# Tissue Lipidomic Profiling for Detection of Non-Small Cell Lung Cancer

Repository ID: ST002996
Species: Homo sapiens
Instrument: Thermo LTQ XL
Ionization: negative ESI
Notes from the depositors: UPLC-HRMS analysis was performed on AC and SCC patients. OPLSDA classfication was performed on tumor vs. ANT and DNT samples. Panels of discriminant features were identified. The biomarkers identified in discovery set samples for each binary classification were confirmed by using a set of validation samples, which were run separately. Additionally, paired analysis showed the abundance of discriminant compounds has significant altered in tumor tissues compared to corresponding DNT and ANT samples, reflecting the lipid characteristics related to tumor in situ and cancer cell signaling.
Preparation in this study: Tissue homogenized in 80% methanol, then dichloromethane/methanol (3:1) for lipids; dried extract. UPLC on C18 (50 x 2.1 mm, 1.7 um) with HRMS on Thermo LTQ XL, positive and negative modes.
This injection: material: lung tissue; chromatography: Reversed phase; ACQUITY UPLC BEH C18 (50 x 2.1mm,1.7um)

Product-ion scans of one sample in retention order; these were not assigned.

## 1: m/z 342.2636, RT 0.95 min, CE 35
{59.0123, 426}
{68.9942, 274}
{71.0125, 300}
{89.0231, 999}
{101.0230, 192}
{112.9841, 581}
{113.0230, 245}
{119.0340, 252}
{120.0374, 89}
{177.0564, 160}

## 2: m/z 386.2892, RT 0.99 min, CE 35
{59.0123, 228}
{68.9943, 114}
{71.0125, 252}
{87.0075, 77}
{89.0231, 999}
{101.0232, 243}
{112.9840, 157}
{113.0232, 283}
{119.0339, 330}
{179.0562, 89}

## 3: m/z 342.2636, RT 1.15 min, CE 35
{59.0123, 460}
{68.9943, 368}
{71.0123, 464}
{74.0232, 332}
{89.0231, 999}
{101.0231, 263}
{112.9842, 621}
{113.0228, 208}
{119.0337, 245}
{177.0567, 496}

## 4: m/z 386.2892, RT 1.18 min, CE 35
{59.0123, 224}
{68.9942, 82}
{71.0124, 253}
{89.0230, 999}
{101.0230, 239}
{112.9842, 115}
{113.0231, 125}
{119.0337, 224}
{161.0449, 103}
{179.0554, 106}

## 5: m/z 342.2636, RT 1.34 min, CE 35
{59.0123, 387}
{59.8878, 73}
{71.0126, 512}
{89.0230, 999}
{101.0230, 331}
{112.9845, 327}
{113.0236, 242}
{119.0339, 243}
{177.0567, 458}

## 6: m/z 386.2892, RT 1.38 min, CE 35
{59.0123, 231}
{71.0125, 249}
{89.0230, 999}
{101.0229, 226}
{112.9840, 72}
{113.0231, 213}
{119.0338, 318}
{143.0341, 74}
{179.0547, 181}
{283.2471, 57}

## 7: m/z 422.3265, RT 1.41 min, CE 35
{72.0025, 723}
{78.9577, 999}
{86.9109, 779}
{182.9614, 919}
{333.2307, 743}

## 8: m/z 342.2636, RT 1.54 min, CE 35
{59.0125, 496}
{71.0124, 486}
{89.0231, 999}
{101.0231, 424}
{112.9846, 456}
{119.0339, 193}
{159.0460, 455}
{177.0568, 985}
{178.0608, 318}
{207.0674, 221}

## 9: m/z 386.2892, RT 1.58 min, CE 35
{59.0125, 270}
{71.0125, 254}
{89.0230, 999}
{101.0229, 225}
{112.9843, 64}
{113.0232, 219}
{119.0337, 377}
{149.0448, 57}
{161.0462, 64}
{179.0550, 124}

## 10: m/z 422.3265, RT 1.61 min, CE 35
{78.9575, 578}
{80.9639, 999}
{110.9836, 267}
{112.9845, 229}
{283.2646, 268}
{284.2670, 273}
{285.2712, 685}
{377.3423, 374}
{403.3214, 412}
{404.3261, 385}

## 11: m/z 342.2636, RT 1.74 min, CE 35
{59.0124, 494}
{68.9943, 306}
{71.0126, 432}
{89.0231, 999}
{101.0230, 306}
{112.9844, 460}
{113.0230, 203}
{119.0338, 329}
{177.0567, 837}
{178.0606, 202}

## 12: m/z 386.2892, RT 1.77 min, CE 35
{59.0124, 209}
{68.9942, 79}
{71.0123, 184}
{89.0231, 999}
{101.0232, 211}
{112.9840, 77}
{113.0233, 214}
{119.0336, 389}
{161.0447, 54}
{179.0558, 110}

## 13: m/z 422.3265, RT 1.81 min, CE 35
{68.9941, 159}
{78.9578, 999}
{80.9638, 229}
{112.9841, 288}
{153.1141, 166}
{242.2454, 160}

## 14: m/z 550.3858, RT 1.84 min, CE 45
{78.9575, 999}
{147.1821, 575}
{189.1898, 685}
{227.1699, 623}
{245.7222, 617}
{295.2973, 569}
{459.2801, 644}

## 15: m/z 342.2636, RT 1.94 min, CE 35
{59.0123, 396}
{68.9943, 203}
{71.0123, 317}
{89.0231, 999}
{90.0263, 145}
{101.0230, 278}
{112.9844, 573}
{113.0227, 126}
{159.0459, 185}
{177.0567, 331}

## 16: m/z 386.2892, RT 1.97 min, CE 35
{59.0125, 314}
{71.0123, 318}
{89.0231, 999}
{101.0231, 338}
{112.9842, 137}
{113.0233, 263}
{119.0335, 438}
{143.0332, 66}
{149.1511, 65}
{179.0550, 161}

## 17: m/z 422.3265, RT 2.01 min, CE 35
{60.9604, 199}
{78.9576, 999}
{112.9840, 423}
{295.8769, 299}
{347.2635, 237}

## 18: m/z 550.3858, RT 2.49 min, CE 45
{61.9868, 73}
{96.9588, 999}
{97.0448, 42}
{111.9516, 37}
{375.3300, 63}
{465.3062, 94}

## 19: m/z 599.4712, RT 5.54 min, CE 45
{69.9132, 823}
{73.0390, 796}
{127.8869, 881}
{233.9590, 845}
{304.0709, 999}
{311.8807, 983}

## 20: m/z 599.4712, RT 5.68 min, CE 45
{89.3010, 247}
{91.4830, 999}
{99.6523, 278}
{104.9699, 228}
{399.4815, 304}

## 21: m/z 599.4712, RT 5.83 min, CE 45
{76.0416, 669}
{89.0232, 999}
{158.9584, 542}
{164.8132, 558}
{198.0585, 535}
{435.2650, 690}

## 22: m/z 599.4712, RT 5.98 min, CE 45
{61.9870, 999}
{141.9710, 126}
{304.9474, 108}
{342.4038, 136}
{412.3136, 124}
{442.8640, 127}
{581.9054, 138}

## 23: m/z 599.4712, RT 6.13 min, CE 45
{52.9278, 39}
{61.9870, 999}
{76.1064, 53}
{101.9254, 51}
{215.1073, 62}
{542.9625, 66}

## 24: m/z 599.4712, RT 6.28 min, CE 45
{61.9869, 999}
{140.9964, 112}
{192.9804, 139}
{439.2581, 125}
{484.8178, 113}

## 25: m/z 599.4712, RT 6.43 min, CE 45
{59.0160, 529}
{61.9869, 999}
{232.1606, 647}
{358.0339, 834}
{525.7233, 778}
{572.5282, 944}

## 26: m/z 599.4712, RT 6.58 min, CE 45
{50.9490, 294}
{61.9869, 999}
{72.9781, 352}
{223.7845, 302}
{278.7623, 336}

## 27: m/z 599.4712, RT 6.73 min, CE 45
{61.9868, 265}
{91.4856, 999}
{141.3700, 206}
{557.7296, 253}

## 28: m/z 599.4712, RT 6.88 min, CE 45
{50.0265, 319}
{61.9868, 999}
{76.0785, 391}
{128.0012, 381}
{289.2176, 418}

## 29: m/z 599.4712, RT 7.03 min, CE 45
{61.9866, 401}
{107.0587, 401}
{225.2215, 999}
{273.0636, 369}

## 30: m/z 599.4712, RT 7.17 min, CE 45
{62.9928, 484}
{225.2213, 999}
{259.7462, 571}
{340.9023, 600}
